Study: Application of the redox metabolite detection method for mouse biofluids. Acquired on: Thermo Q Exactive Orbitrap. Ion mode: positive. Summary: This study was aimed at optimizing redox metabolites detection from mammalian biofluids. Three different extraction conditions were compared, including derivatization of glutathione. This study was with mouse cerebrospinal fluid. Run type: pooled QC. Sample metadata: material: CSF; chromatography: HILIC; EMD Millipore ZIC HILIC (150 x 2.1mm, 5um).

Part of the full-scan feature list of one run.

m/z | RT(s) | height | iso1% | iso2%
87.092 | 857 | 2.4e4 | - | -
136.112 | 857 | 2.1e4 | - | -
191.128 | 857 | 2.1e4 | - | -
103.131 | 857 | 1.9e4 | - | -
166.064 | 857 | 1.9e4 | - | -
230.139 | 857 | 1.7e4 | - | -
127.087 | 859 | 2.6e4 | - | -
159.100 | 859 | 2.2e4 | - | -
438.841 | 859 | 1.7e4 | - | -
203.955 | 860 | 5.2e4 | - | -
220.919 | 860 | 2.8e4 | - | -
157.086 | 860 | 2.4e4 | - | -
188.129 | 860 | 2.4e4 | - | -
405.299 | 862 | 2.1e4 | - | -
556.440 | 862 | 1.9e4 | - | -
137.025 | 862 | 1.7e4 | - | -
140.971 | 862 | 1.7e4 | - | -
197.117 | 862 | 1.7e4 | - | -
621.438 | 862 | 1.7e4 | - | -
202.068 | 862 | 1.7e4 | - | -
196.980 | 862 | 1.6e4 | - | -
140.118 | 863 | 3.9e4 | - | -
125.038 | 863 | 3.1e4 | - | -
169.086 | 863 | 2.6e4 | - | -
437.345 | 863 | 2.5e4 | - | -
159.065 | 863 | 2.1e4 | - | -
294.206 | 863 | 2.1e4 | - | -
358.979 | 863 | 2.0e4 | - | -
137.096 | 863 | 2.0e4 | - | -
278.268 | 863 | 1.8e4 | - | -
195.138 | 865 | 2.1e4 | - | -
200.128 | 865 | 1.8e4 | - | -
227.200 | 865 | 1.8e4 | - | -
155.982 | 865 | 1.8e4 | - | -
182.009 | 865 | 1.7e4 | - | -
115.075 | 866 | 2.3e4 | - | -
182.024 | 866 | 2.0e4 | - | -
314.146 | 866 | 1.9e4 | - | -
344.891 | 866 | 1.9e4 | - | -
223.096 | 866 | 1.8e4 | - | -
